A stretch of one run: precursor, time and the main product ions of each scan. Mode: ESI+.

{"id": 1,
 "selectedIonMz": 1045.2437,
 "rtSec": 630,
 "peaks": [[87.0460,20],[115.0734,17],[563.3811,15],[621.4287,14],[679.4730,21],[969.6671,21],[1023.6890,17],[1024.1865,14],[1042.2375,16],[1045.2418,100]]}

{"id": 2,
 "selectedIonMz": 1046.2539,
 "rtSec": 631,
 "peaks": [[87.0431,26],[99.0810,19],[117.0916,17],[621.4293,29],[737.5054,32],[853.5897,33],[1024.6895,19],[1044.2214,61],[1044.7239,100],[1046.2533,99]]}

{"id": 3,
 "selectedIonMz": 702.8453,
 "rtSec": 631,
 "peaks": [[87.0448,59],[117.0896,73],[175.1329,82],[306.2086,56],[325.2186,58],[365.1340,52],[447.2950,67],[496.8349,58],[525.3497,58],[679.4626,100]]}

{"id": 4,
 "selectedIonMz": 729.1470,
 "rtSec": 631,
 "peaks": [[685.4372,100],[686.4349,56],[687.4388,13],[706.1528,78],[706.4821,98],[706.8129,53],[707.1573,52],[725.4727,19],[725.8270,20],[727.4762,55]]}

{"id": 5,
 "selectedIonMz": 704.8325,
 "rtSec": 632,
 "peaks": [[87.0441,24],[101.0956,24],[117.0913,35],[186.1229,22],[365.1342,29],[467.3068,24],[505.3307,23],[621.4175,25],[679.4578,33],[704.8314,100]]}

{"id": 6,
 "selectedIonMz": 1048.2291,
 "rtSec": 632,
 "peaks": [[679.4646,3],[737.5012,2],[911.6282,3],[1044.2140,4],[1044.7065,3],[1045.2465,9],[1045.7576,12],[1046.2515,9],[1046.7032,19],[1048.2277,100]]}

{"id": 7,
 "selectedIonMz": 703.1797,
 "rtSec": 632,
 "peaks": [[99.0807,67],[117.0906,76],[365.1362,96],[389.2529,69],[447.2934,84],[496.3325,72],[505.3333,70],[563.3762,75],[621.4176,100],[679.4594,94]]}

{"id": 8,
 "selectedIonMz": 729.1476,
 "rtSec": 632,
 "peaks": [[685.4329,100],[686.4449,58],[687.4366,20],[706.1492,76],[706.3018,17],[706.4870,78],[706.8198,74],[707.1605,26],[725.8184,17],[727.4755,55]]}

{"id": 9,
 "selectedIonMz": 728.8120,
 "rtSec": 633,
 "peaks": [[685.4351,89],[686.4421,32],[687.4424,14],[706.1531,100],[706.4827,79],[706.8193,65],[707.1597,26],[725.4948,26],[725.8177,19],[726.1671,12]]}

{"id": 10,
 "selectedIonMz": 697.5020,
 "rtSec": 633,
 "peaks": [[81.0316,70],[117.0903,100],[175.1344,73],[186.1250,77],[247.8297,92],[267.1751,64],[389.2473,75],[447.2902,98],[467.3099,63],[505.3322,68]]}

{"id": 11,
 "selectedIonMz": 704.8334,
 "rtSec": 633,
 "peaks": [[99.0810,30],[117.0904,56],[186.1262,28],[215.1449,28],[365.1380,29],[447.2924,32],[563.3762,29],[621.4175,27],[679.4601,36],[704.8362,100]]}

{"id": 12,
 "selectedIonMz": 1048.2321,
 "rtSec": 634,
 "peaks": [[679.4525,2],[795.5494,2],[853.5856,2],[1044.7236,2],[1044.7664,2],[1045.2512,10],[1045.7557,10],[1046.2589,8],[1046.7072,12],[1048.2333,100]]}

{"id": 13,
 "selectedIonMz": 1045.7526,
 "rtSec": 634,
 "peaks": [[117.0927,21],[389.2509,24],[505.3362,20],[563.3726,23],[621.4219,21],[679.4664,25],[795.5366,30],[853.5854,22],[911.6243,23],[1045.7540,100]]}

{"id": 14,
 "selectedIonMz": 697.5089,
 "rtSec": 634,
 "peaks": [[99.0813,67],[117.0903,100],[175.1315,65],[267.1771,64],[325.2183,53],[389.2551,63],[438.2838,54],[447.2902,76],[496.3370,50],[525.3574,52]]}

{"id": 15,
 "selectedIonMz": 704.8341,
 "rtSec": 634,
 "peaks": [[99.0811,28],[117.0916,30],[247.8320,31],[305.8748,33],[365.1382,36],[447.2939,41],[467.3116,32],[621.4183,39],[679.4620,38],[704.8338,100]]}

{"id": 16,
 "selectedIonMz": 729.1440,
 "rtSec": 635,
 "peaks": [[87.0423,14],[685.4368,69],[686.4456,47],[706.1552,85],[706.4881,100],[706.8173,92],[707.1577,46],[725.5019,27],[725.8353,14],[727.4739,37]]}

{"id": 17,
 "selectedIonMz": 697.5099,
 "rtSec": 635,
 "peaks": [[87.0446,84],[117.0906,100],[175.1325,77],[273.1896,69],[438.2912,79],[447.2919,99],[467.3047,96],[496.3354,78],[505.3395,63],[563.3704,63]]}

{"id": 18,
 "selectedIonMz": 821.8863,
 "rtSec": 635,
 "peaks": [[87.0436,7],[802.8901,15],[803.2313,25],[803.5549,16],[803.8812,7],[818.9119,11],[819.5494,9],[819.9020,15],[820.2257,33],[821.8862,100]]}

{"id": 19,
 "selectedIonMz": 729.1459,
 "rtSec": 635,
 "peaks": [[685.4388,64],[686.4386,29],[706.1533,85],[706.4858,100],[706.8201,62],[707.1580,30],[725.4931,24],[725.8290,17],[726.4983,14],[727.4761,39]]}

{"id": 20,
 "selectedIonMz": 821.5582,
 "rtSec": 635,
 "peaks": [[87.0433,17],[706.1533,30],[706.4833,26],[706.8362,20],[802.8916,34],[803.2218,16],[803.5513,21],[818.5740,25],[819.8932,27],[821.5530,100]]}

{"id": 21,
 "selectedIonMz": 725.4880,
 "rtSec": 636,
 "peaks": [[117.0915,13],[685.4356,84],[686.4388,42],[706.1528,85],[706.4866,100],[706.8180,52],[707.1556,17],[723.1748,16],[723.4982,17],[725.4894,65]]}

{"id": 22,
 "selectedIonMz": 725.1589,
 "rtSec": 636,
 "peaks": [[87.0429,19],[685.4365,88],[686.4423,32],[706.1495,74],[706.4861,100],[706.8219,56],[707.1596,23],[723.1791,14],[723.4984,17],[725.1594,81]]}

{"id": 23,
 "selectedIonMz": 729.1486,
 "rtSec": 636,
 "peaks": [[685.4335,55],[686.4434,35],[706.1476,85],[706.4864,100],[706.8169,51],[725.1640,18],[725.4857,31],[725.8320,25],[726.1664,24],[727.4717,42]]}

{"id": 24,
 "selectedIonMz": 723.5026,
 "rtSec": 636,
 "peaks": [[87.0463,15],[337.1108,18],[685.3709,16],[685.4320,100],[686.4376,64],[706.1523,34],[706.4836,44],[720.4759,19],[721.5063,32],[723.5039,36]]}

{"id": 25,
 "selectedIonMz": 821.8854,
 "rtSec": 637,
 "peaks": [[229.1398,9],[802.8937,16],[803.2225,14],[803.5593,10],[803.8857,17],[818.5721,10],[818.9169,15],[819.8951,33],[820.2372,29],[821.8869,100]]}

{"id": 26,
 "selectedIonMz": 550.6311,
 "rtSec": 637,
 "peaks": [[147.0033,1],[203.0494,1],[298.3480,12],[299.3468,2],[337.1129,2],[366.9316,1],[528.0029,2],[547.4448,1],[548.6166,1],[550.6295,100]]}

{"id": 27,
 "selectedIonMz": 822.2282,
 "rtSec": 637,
 "peaks": [[87.0437,26],[706.5010,15],[802.8851,29],[803.2114,26],[803.5596,31],[803.8923,16],[819.9000,48],[820.2384,25],[820.5676,54],[822.2256,100]]}

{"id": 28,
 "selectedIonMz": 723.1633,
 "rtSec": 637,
 "peaks": [[87.0447,33],[215.1439,13],[685.4343,100],[686.4392,28],[706.1473,14],[706.4751,25],[720.4722,11],[720.8212,17],[721.4996,22],[723.1682,18]]}

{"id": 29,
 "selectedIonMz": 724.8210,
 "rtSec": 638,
 "peaks": [[87.0453,17],[200.1217,7],[685.4335,42],[686.4277,22],[687.4348,7],[706.1506,55],[706.4851,40],[706.8168,19],[723.1682,19],[724.8227,100]]}

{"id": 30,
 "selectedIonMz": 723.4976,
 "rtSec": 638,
 "peaks": [[81.0309,22],[87.0441,45],[685.4369,100],[686.4395,44],[706.1656,31],[706.4911,19],[706.8091,21],[721.5130,24],[721.6282,18],[723.4961,45]]}

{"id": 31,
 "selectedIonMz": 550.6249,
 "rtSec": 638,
 "peaks": [[115.9689,1],[296.3261,1],[298.3455,4],[299.3497,4],[312.0183,1],[365.1087,1],[385.1516,1],[547.3851,1],[547.4343,1],[550.6288,100]]}

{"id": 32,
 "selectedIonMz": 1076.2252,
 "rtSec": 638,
 "peaks": [[765.5148,11],[879.5854,7],[988.6689,9],[1047.7203,21],[1048.2288,22],[1048.7261,12],[1073.2382,19],[1073.7435,42],[1074.2517,26],[1076.2267,100]]}

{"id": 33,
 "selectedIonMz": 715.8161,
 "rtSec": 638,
 "peaks": [[81.0319,20],[87.0438,16],[117.0916,14],[287.8061,13],[695.4968,15],[712.1642,17],[712.4818,23],[713.5304,26],[713.8210,36],[715.8090,100]]}

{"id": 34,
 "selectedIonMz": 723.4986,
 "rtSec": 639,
 "peaks": [[87.0445,41],[117.0895,13],[200.1206,18],[621.4115,14],[685.4377,100],[686.4446,31],[706.1500,44],[706.4866,32],[721.5016,23],[723.5064,57]]}

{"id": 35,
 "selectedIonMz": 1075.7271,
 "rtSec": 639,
 "peaks": [[87.0463,11],[706.1686,8],[1047.7384,19],[1048.2457,12],[1048.7335,8],[1052.7222,7],[1072.7410,6],[1073.2596,16],[1073.7661,21],[1075.7303,100]]}

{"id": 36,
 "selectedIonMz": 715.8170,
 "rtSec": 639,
 "peaks": [[233.1760,21],[368.7524,24],[475.2848,23],[563.3728,24],[712.1462,27],[712.4705,45],[712.8187,25],[713.4733,40],[713.8290,29],[715.8109,100]]}

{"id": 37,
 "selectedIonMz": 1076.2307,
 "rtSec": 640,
 "peaks": [[87.0454,8],[261.1729,4],[706.5148,4],[1047.7385,13],[1048.2386,10],[1053.7179,5],[1073.2649,19],[1073.7491,19],[1074.2516,16],[1076.2302,100]]}

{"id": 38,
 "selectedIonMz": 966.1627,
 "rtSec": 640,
 "peaks": [[559.5134,17],[782.7746,17],[943.1653,23],[943.6677,20],[962.1533,22],[962.3318,23],[962.6729,37],[963.6934,63],[964.1881,42],[966.1683,100]]}

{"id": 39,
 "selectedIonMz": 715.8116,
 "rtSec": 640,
 "peaks": [[87.0434,36],[229.1441,43],[301.2009,38],[645.5295,47],[712.1420,98],[712.4716,100],[713.5591,49],[713.8241,57],[713.9834,61],[714.1680,79]]}

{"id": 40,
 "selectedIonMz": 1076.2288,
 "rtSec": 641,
 "peaks": [[99.0807,4],[679.4659,5],[1047.7485,10],[1048.2426,10],[1048.7395,7],[1053.2246,9],[1073.2482,17],[1073.7418,14],[1074.2509,23],[1076.2290,100]]}

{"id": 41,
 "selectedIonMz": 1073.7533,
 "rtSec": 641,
 "peaks": [[87.0420,49],[117.0949,31],[203.1236,49],[214.1396,30],[1024.2180,29],[1047.7219,33],[1052.7535,60],[1053.2324,77],[1070.7412,34],[1073.7565,100]]}

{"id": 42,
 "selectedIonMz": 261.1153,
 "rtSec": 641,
 "peaks": [[90.9763,100],[147.0779,41],[149.0672,38],[203.0255,38],[203.0680,36],[221.0822,36],[241.2732,45],[256.8976,47]]}

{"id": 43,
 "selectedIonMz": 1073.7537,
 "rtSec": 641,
 "peaks": [[81.0312,14],[87.0450,30],[337.1021,13],[533.3300,13],[1052.7299,20],[1053.2377,14],[1053.7338,16],[1070.7709,20],[1071.7740,14],[1073.7489,100]]}

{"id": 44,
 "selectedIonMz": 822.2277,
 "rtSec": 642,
 "peaks": [[87.0430,16],[802.8873,14],[803.2249,19],[803.5826,8],[819.5956,9],[819.9107,12],[820.2412,28],[820.5205,8],[820.5698,25],[822.2277,100]]}

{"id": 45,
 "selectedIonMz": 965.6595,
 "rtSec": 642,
 "peaks": [[203.1298,10],[706.1484,11],[931.1297,19],[943.6491,12],[962.2148,12],[962.6674,20],[963.1774,48],[963.6108,14],[963.6755,18],[965.6630,100]]}

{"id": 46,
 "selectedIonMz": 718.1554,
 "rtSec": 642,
 "peaks": [[87.0425,41],[215.1269,18],[316.2042,22],[337.1034,26],[445.2770,18],[714.8080,17],[715.4832,91],[715.8199,100],[716.1528,59],[716.4878,36]]}

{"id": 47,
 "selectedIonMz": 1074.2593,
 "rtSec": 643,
 "peaks": [[87.0426,91],[117.0939,29],[203.1313,49],[1052.7288,41],[1053.2361,43],[1053.5786,19],[1070.7709,26],[1071.2283,25],[1071.3104,22],[1074.2617,100]]}

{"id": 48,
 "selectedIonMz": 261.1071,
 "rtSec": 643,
 "peaks": [[90.9763,100],[119.0867,29],[161.0947,32],[195.0442,38],[204.0767,31],[228.9056,29],[235.0205,36],[253.2381,44],[256.8914,28]]}

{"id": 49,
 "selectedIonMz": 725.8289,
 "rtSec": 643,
 "peaks": [[87.0441,7],[685.4330,19],[706.1470,11],[706.4898,11],[706.8178,5],[723.1667,12],[723.5025,23],[723.8405,24],[724.1759,11],[725.8298,100]]}

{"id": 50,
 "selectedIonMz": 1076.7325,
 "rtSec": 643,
 "peaks": [[87.0449,6],[1025.1995,4],[1047.7233,4],[1048.2390,4],[1052.7211,5],[1073.2457,13],[1073.7507,22],[1074.2583,20],[1074.7612,10],[1076.7416,100]]}

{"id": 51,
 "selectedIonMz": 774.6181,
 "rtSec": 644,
 "peaks": [[226.9494,10],[337.1029,11],[706.1520,15],[706.6268,100],[707.6308,51],[720.0151,9],[725.4944,18],[726.1763,8],[728.6077,9],[771.5280,8]]}

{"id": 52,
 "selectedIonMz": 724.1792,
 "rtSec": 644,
 "peaks": [[81.0322,35],[87.0439,92],[99.0783,51],[287.1895,27],[389.2548,36],[685.4386,100],[706.1547,44],[709.4919,34],[721.5142,32],[724.1811,86]]}

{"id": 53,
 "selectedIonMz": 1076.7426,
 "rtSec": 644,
 "peaks": [[87.0451,5],[117.0879,5],[200.1235,4],[853.5934,5],[1053.7358,6],[1073.2469,15],[1073.7466,15],[1074.2427,18],[1074.7567,9],[1076.7358,100]]}

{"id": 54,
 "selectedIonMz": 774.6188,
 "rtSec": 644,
 "peaks": [[117.0888,16],[226.9560,14],[670.4793,10],[706.1611,12],[706.4916,14],[706.6337,100],[707.6345,58],[708.6468,18],[725.5025,11],[771.5118,16]]}

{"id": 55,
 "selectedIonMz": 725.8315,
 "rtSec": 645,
 "peaks": [[87.0430,6],[305.8717,3],[685.4406,9],[686.4445,5],[706.4828,3],[723.1650,8],[723.5032,10],[723.8400,12],[724.1791,11],[725.8335,100]]}

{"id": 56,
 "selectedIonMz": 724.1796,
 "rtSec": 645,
 "peaks": [[87.0434,57],[117.0895,25],[325.2222,26],[409.2643,25],[467.3157,23],[621.4169,35],[685.4349,100],[686.4420,25],[721.4772,22],[724.1807,89]]}

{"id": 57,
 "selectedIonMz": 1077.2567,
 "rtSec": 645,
 "peaks": [[87.0425,8],[1048.2247,6],[1053.2048,7],[1073.2439,11],[1073.7577,13],[1074.2665,22],[1074.7668,10],[1075.2671,7],[1075.7316,100],[1077.2555,98]]}

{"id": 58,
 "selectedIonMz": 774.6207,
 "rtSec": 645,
 "peaks": [[705.7785,7],[706.5414,6],[706.6353,100],[707.6348,39],[708.6450,13],[725.8428,8],[729.4860,6],[770.6232,8],[771.5096,8],[771.6172,9]]}

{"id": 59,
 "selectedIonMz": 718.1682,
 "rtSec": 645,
 "peaks": [[81.0316,22],[99.0786,21],[117.0902,41],[215.1455,23],[233.1764,28],[267.1870,30],[438.2899,23],[715.4828,48],[715.8229,100],[716.4899,34]]}

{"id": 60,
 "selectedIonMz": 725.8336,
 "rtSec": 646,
 "peaks": [[87.0433,3],[99.0786,3],[117.0920,3],[685.4374,6],[686.4413,5],[723.1652,4],[723.5023,8],[723.8394,10],[724.1829,13],[725.8318,100]]}

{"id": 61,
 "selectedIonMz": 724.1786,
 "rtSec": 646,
 "peaks": [[87.0435,46],[117.0901,44],[233.1740,43],[447.2918,35],[563.3658,27],[679.4619,45],[685.4354,79],[686.4424,34],[706.4877,26],[724.1781,100]]}

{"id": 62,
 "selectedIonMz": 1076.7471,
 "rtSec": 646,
 "peaks": [[87.0457,6],[157.1031,3],[1047.7383,4],[1053.2085,5],[1073.2310,8],[1073.7418,11],[1074.2542,16],[1074.7637,17],[1075.1001,3],[1076.7411,100]]}

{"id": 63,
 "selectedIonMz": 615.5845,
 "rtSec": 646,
 "peaks": [[87.0442,8],[101.0722,6],[168.0761,6],[198.0842,6],[573.3726,11],[612.3992,8],[612.8956,10],[613.3514,8],[613.4709,6],[615.5802,100]]}

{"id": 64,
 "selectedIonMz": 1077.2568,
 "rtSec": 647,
 "peaks": [[87.0445,3],[795.5494,4],[1073.2593,6],[1073.7402,7],[1074.2606,13],[1074.7715,9],[1075.2323,3],[1075.2871,3],[1075.7250,37],[1077.2473,100]]}

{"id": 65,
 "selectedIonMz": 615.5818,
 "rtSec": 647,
 "peaks": [[118.9732,4],[203.1293,3],[322.2393,4],[337.1025,5],[573.3555,4],[582.3839,4],[612.3911,7],[613.3437,8],[613.4222,5],[615.5865,100]]}

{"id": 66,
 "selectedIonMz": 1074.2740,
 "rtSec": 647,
 "peaks": [[175.1320,21],[186.1217,36],[679.4751,21],[737.5148,26],[795.5284,28],[854.5778,20],[911.6212,21],[1053.2410,19],[1071.2661,23],[1074.2673,100]]}

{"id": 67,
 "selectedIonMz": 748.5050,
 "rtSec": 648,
 "peaks": [[365.1401,15],[724.8231,22],[725.1413,16],[725.4969,100],[725.8322,83],[726.1649,89],[744.8304,34],[745.1754,25],[745.5092,21],[745.5551,18]]}

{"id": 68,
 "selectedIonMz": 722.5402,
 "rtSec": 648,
 "peaks": [[87.0432,81],[344.9009,78],[389.2489,58],[438.2928,57],[447.2885,71],[467.3081,64],[505.3346,100],[621.4125,62],[679.4571,95],[685.4358,75]]}

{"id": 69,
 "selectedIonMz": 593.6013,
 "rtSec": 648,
 "peaks": [[206.0891,10],[309.3309,27],[310.2679,11],[310.3119,100],[311.3120,15],[327.3376,27],[528.9828,14],[590.3480,13],[591.3819,19],[593.5989,58]]}

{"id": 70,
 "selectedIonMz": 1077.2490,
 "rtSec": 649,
 "peaks": [[233.1715,3],[563.3702,3],[621.4282,3],[679.4540,2],[1073.2384,3],[1074.2775,14],[1074.7692,8],[1075.2904,6],[1075.7233,30],[1077.2535,100]]}

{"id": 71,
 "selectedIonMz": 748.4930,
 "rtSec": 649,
 "peaks": [[725.4959,77],[725.8373,100],[726.1627,44],[726.2465,10],[726.4949,24],[744.5048,21],[744.8400,22],[745.1767,28],[745.4959,12],[748.4916,22]]}

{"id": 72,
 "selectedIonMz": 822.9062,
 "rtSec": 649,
 "peaks": [[802.8884,10],[803.2258,12],[819.9008,14],[820.2037,11],[820.2411,10],[820.5769,28],[820.9111,15],[821.0686,7],[821.2464,17],[822.9003,100]]}

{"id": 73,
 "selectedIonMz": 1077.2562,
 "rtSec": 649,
 "peaks": [[505.3383,2],[679.4640,2],[737.5005,2],[1073.2571,3],[1073.7451,5],[1074.2720,13],[1074.7699,18],[1075.2789,13],[1075.7263,17],[1077.2526,100]]}

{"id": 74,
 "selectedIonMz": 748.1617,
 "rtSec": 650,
 "peaks": [[725.4963,89],[725.8301,100],[726.1688,85],[726.4911,23],[726.8408,23],[744.1550,34],[744.5028,41],[744.8226,19],[745.1686,31],[745.5084,28]]}

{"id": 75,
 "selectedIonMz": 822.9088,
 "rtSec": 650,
 "peaks": [[87.0448,14],[496.3240,9],[803.2311,9],[819.8870,10],[820.2349,20],[820.5646,43],[820.9154,28],[821.0569,20],[821.2458,14],[822.9052,100]]}

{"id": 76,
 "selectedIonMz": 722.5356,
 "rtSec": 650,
 "peaks": [[117.0903,89],[380.2470,72],[389.2516,77],[438.2872,100],[447.2936,95],[467.3069,79],[505.3356,89],[563.3776,72],[679.4610,96],[680.4633,89]]}

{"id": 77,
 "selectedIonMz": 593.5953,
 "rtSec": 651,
 "peaks": [[87.0421,6],[309.3257,15],[310.3122,100],[311.3120,27],[327.3379,19],[590.0814,8],[590.4032,6],[590.7465,5],[591.3887,12],[593.6003,38]]}

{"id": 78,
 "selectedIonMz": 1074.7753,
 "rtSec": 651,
 "peaks": [[175.1342,32],[679.4575,34],[725.8338,22],[737.5106,28],[795.5474,21],[853.5690,29],[1027.7036,21],[1072.7744,24],[1073.2397,27],[1074.7800,100]]}

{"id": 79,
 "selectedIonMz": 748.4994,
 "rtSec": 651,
 "peaks": [[725.4968,100],[725.8346,94],[726.1647,55],[726.5043,23],[726.8301,29],[744.8357,44],[745.1749,15],[745.1943,16],[745.5133,15],[748.4967,15]]}

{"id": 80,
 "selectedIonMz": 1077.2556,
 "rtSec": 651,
 "peaks": [[563.3758,2],[679.4603,3],[795.5380,2],[853.5845,2],[1073.7485,2],[1074.2714,13],[1074.7711,15],[1075.2755,8],[1075.7308,8],[1077.2545,100]]}

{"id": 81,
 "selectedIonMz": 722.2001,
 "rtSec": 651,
 "peaks": [[117.0909,67],[267.1762,63],[389.2488,76],[409.2688,61],[438.2868,88],[447.2916,73],[467.3084,80],[496.3304,100],[621.4215,69],[679.4636,77]]}

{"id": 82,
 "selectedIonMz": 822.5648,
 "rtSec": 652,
 "peaks": [[87.0416,5],[554.3689,5],[803.5538,7],[818.5748,5],[819.9030,10],[820.2349,8],[820.5771,21],[820.9131,13],[821.0585,8],[822.5685,100]]}

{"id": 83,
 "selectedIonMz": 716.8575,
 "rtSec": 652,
 "peaks": [[117.0917,100],[175.1332,54],[267.1782,82],[389.2592,77],[409.2711,45],[438.2900,52],[467.3096,91],[496.3284,68],[505.3382,46],[525.3567,62]]}

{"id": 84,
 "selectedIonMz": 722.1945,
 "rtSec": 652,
 "peaks": [[117.0902,100],[233.1739,82],[244.1674,79],[305.8737,80],[389.2523,81],[438.2909,100],[447.2953,93],[496.3300,95],[505.3393,81],[563.3768,84]]}

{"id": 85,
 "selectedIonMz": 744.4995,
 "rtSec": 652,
 "peaks": [[81.0322,11],[87.0427,12],[725.4973,80],[725.8327,100],[726.1634,51],[726.5023,30],[726.8303,14],[740.8382,12],[742.5352,18],[744.5016,61]]}

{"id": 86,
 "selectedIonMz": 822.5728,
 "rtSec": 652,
 "peaks": [[99.0815,6],[229.1406,5],[325.2224,5],[371.2429,6],[496.3372,5],[820.2466,9],[820.5734,20],[820.9185,19],[821.0592,10],[822.5637,100]]}

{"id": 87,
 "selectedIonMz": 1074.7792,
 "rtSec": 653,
 "peaks": [[117.0896,18],[389.2520,10],[447.2981,10],[505.3470,11],[563.3813,10],[621.4060,16],[677.4435,10],[737.5172,11],[1072.2823,12],[1074.7714,100]]}

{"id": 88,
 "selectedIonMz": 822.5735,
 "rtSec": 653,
 "peaks": [[87.0435,5],[117.0881,6],[438.2868,5],[525.3635,4],[725.4893,5],[820.2416,9],[820.5822,28],[820.9167,25],[821.0625,8],[822.5670,100]]}

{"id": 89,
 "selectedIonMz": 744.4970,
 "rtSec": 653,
 "peaks": [[87.0460,8],[725.4960,57],[725.8327,100],[726.0635,8],[726.1648,42],[726.4943,18],[726.8333,8],[742.5015,18],[742.8470,14],[744.5038,63]]}

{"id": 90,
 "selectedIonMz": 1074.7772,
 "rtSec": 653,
 "peaks": [[563.3718,21],[621.4221,22],[679.4620,19],[737.5087,19],[795.5288,23],[795.5535,28],[853.5851,34],[911.6491,24],[1072.3026,25],[1074.7666,100]]}

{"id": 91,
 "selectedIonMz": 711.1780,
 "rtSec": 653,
 "peaks": [[117.0894,35],[137.1065,26],[175.1293,27],[187.2199,34],[195.1455,32],[215.1443,33],[233.1756,37],[365.1319,100],[563.3754,42],[707.5006,26]]}

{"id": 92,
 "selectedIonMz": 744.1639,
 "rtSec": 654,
 "peaks": [[87.0436,14],[203.1293,10],[725.5017,89],[725.7751,11],[725.8353,80],[726.1664,45],[726.5020,27],[741.5137,15],[742.5076,32],[744.1654,100]]}

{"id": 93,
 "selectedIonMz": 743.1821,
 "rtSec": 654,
 "peaks": [[87.0454,32],[200.1197,22],[215.1579,18],[337.0994,21],[725.4991,85],[725.8348,100],[726.1642,32],[726.5016,21],[741.5476,18],[743.1805,59]]}

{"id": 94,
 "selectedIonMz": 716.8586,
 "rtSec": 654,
 "peaks": [[117.0911,100],[186.1244,85],[233.1729,93],[267.1766,82],[389.2506,99],[409.2659,85],[438.2904,79],[447.2992,92],[467.3133,76],[621.4152,97]]}

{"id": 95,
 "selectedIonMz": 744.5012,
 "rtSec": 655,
 "peaks": [[87.0445,17],[258.1624,10],[620.4099,8],[725.5013,80],[725.8318,47],[726.1669,26],[726.4993,17],[742.5126,14],[742.8440,26],[744.4955,100]]}

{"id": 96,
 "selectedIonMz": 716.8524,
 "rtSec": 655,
 "peaks": [[99.0801,72],[117.0901,84],[267.1795,69],[286.8577,95],[325.2203,73],[380.2472,75],[409.2674,77],[447.2942,100],[467.3104,96],[621.4173,65]]}

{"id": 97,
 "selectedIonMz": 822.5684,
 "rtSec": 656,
 "peaks": [[81.0311,5],[325.2242,4],[337.1064,4],[679.4632,4],[699.4830,5],[819.9105,5],[820.5805,13],[820.9139,27],[821.0386,5],[822.5688,100]]}

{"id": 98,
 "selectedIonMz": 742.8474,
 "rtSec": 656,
 "peaks": [[87.0425,48],[118.0945,19],[175.1309,32],[203.1303,25],[365.1351,20],[725.5009,64],[725.8252,33],[726.1713,21],[741.2001,29],[742.8546,100]]}

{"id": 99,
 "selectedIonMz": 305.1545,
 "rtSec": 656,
 "peaks": [[80.0498,4],[90.9750,4],[91.0535,4],[92.0385,3],[135.0466,3],[169.0137,3],[222.9673,3],[237.9583,3],[303.1422,3],[305.1588,100]]}

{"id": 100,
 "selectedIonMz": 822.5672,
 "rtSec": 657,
 "peaks": [[81.0298,5],[302.2143,6],[505.3412,6],[621.4286,4],[679.4566,7],[726.1604,5],[819.6092,6],[820.5776,20],[820.9197,27],[822.5700,100]]}

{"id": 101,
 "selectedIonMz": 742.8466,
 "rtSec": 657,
 "peaks": [[81.0313,31],[87.0434,31],[203.1239,39],[725.4919,97],[725.8249,100],[726.1580,54],[739.5180,34],[740.4957,44],[741.1825,71],[742.8539,87]]}

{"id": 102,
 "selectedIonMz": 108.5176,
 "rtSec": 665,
 "peaks": [[86.9833,32],[87.0058,62],[88.0010,34],[94.0105,21],[96.0083,56],[97.0078,36],[98.0129,100],[99.0100,22],[105.0147,19],[106.0138,18]]}

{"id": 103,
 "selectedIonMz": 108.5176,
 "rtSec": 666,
 "peaks": [[81.9370,5],[86.0072,22],[87.0047,93],[95.0120,15],[96.0090,100],[97.0103,6],[98.0141,27],[99.9459,9],[105.0167,14],[107.0153,8]]}

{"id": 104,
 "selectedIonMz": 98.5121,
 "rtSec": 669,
 "peaks": [[86.0064,4],[87.0043,100],[88.0041,10],[90.9467,8],[96.0101,44],[97.0096,27]]}

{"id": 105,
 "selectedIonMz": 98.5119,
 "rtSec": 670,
 "peaks": [[77.9980,3],[87.0044,84],[88.0059,6],[95.0129,3],[96.0090,100],[97.0097,25]]}

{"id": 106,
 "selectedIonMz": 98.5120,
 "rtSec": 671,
 "peaks": [[78.0012,4],[82.9969,4],[86.0080,11],[87.0044,100],[88.0059,3],[90.0083,4],[90.9454,8],[95.0119,6],[96.0093,76],[97.0094,14]]}

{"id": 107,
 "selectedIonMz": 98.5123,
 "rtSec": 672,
 "peaks": [[77.9986,4],[80.9704,6],[87.0041,100],[88.0045,7],[90.9466,12],[96.0084,85],[97.0114,17]]}

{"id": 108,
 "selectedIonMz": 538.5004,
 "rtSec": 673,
 "peaks": [[171.1038,12],[270.9296,12],[377.7166,13],[460.4978,14],[464.8322,14],[498.4939,14],[507.4994,100],[507.9863,17],[516.5132,16],[527.0021,16]]}

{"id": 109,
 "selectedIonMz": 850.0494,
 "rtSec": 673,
 "peaks": [[245.9365,5],[348.9725,4],[523.9602,4],[543.9642,5],[675.9852,9],[787.7774,3],[808.0001,100],[809.0008,17],[810.0082,5],[850.0522,21]]}

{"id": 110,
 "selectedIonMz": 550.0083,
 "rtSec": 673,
 "peaks": [[95.0092,6],[115.9592,34],[133.9692,22],[151.9773,7],[247.9344,10],[526.9933,100],[527.4955,38],[527.9996,12],[528.5082,6],[538.0027,6]]}

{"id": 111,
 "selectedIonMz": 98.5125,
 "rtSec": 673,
 "peaks": [[77.9992,4],[86.0021,4],[87.0045,94],[88.0042,4],[90.9480,7],[95.0115,8],[96.0095,100],[97.0096,9]]}

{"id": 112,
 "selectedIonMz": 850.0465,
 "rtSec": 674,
 "peaks": [[328.9667,3],[451.9507,3],[563.9665,6],[655.9767,3],[675.9822,7],[807.8546,3],[807.9990,100],[809.0199,12],[850.0532,30]]}

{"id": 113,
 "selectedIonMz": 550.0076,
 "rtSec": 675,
 "peaks": [[95.0096,6],[115.9596,26],[133.9684,20],[151.9789,11],[247.9327,7],[526.9944,100],[527.4926,17],[528.0010,13],[528.9906,6],[537.0034,9]]}

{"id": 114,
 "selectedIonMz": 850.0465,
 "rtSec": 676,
 "peaks": [[245.9376,3],[299.9326,5],[317.9325,3],[563.9741,5],[675.9894,9],[807.7681,4],[808.0007,100],[808.9996,16],[850.0461,40]]}

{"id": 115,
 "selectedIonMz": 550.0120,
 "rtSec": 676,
 "peaks": [[113.9624,8],[115.9602,17],[133.9693,30],[321.9299,11],[453.9486,9],[470.9879,10],[526.0012,9],[526.9958,100],[527.4952,25],[527.9911,19]]}

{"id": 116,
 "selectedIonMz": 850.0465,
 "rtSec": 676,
 "peaks": [[431.9563,4],[543.9608,3],[563.9714,5],[675.9838,7],[732.2455,4],[808.0010,100],[809.0092,18],[850.0483,29]]}

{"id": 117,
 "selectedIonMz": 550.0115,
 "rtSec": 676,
 "peaks": [[105.0347,7],[115.9596,23],[133.9705,19],[151.9833,9],[246.9227,8],[470.9824,9],[526.9924,100],[527.4999,14],[527.9966,10],[537.9932,13]]}

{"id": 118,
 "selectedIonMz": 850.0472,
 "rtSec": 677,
 "peaks": [[245.9380,4],[246.9295,4],[299.9285,4],[319.9306,4],[470.9557,4],[655.9705,5],[675.9716,8],[807.9993,100],[809.0024,15],[850.0441,21]]}

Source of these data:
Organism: Homo sapiens
MS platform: maXis
Material: feces
Data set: Danone fermentation study
